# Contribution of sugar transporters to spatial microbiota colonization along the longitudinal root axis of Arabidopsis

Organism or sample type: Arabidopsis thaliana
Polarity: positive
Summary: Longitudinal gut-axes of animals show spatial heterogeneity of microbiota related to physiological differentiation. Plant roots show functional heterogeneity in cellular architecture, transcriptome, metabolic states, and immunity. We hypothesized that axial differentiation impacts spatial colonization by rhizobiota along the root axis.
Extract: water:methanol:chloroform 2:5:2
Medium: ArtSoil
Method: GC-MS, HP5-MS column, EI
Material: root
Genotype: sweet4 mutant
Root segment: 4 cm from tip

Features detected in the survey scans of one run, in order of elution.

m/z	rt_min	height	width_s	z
169.0	14.29	1.3e3	3	-
201.0	14.29	1.3e3	3	-
226.0	14.29	1.3e3	3	-
161.0	14.29	1.3e3	2	-
332.1	14.29	2.6e3	2	-
331.0	14.29	1.5e3	2	-
171.0	14.29	1.4e3	3	-
265.0	14.29	1.3e3	2	-
275.1	14.32	1.9e3	2	-
160.0	14.32	1.3e3	3	-
336.1	14.34	1.3e3	2	-
279.1	14.36	1.8e3	2	-
192.0	14.36	1.3e3	3	-
264.1	14.36	8.4e3	2	1
249.0	14.37	1.4e3	2	1
295.1	14.38	4.7e3	2	1
266.9	14.38	1.5e3	2	1
355.0	14.38	1.3e3	2	1
281.0	14.39	4.6e3	2	-
242.0	14.39	2.7e3	2	-
243.1	14.39	2.7e3	2	-
369.1	14.39	2.0e3	2	-
282.0	14.39	1.6e3	2	-
159.0	14.39	1.6e3	2	-
219.0	14.39	3.1e3	2	-
271.0	14.39	2.1e3	2	-
247.1	14.39	4.4e3	2	-
335.1	14.39	3.7e3	2	1
307.1	14.40	2.4e3	2	1
345.1	14.42	1.6e3	3	-
327.0	14.43	1.8e3	2	-
227.0	14.44	2.2e3	2	-
156.0	14.44	1.8e3	3	-
129.0	14.44	1.1e4	2	-
213.1	14.44	7.9e3	2	1
202.0	14.44	1.6e3	2	-
84.0	14.44	2.2e3	3	-
179.0	14.47	2.1e3	2	-
258.0	14.50	1.6e3	2	-
245.1	14.50	5.8e3	2	-
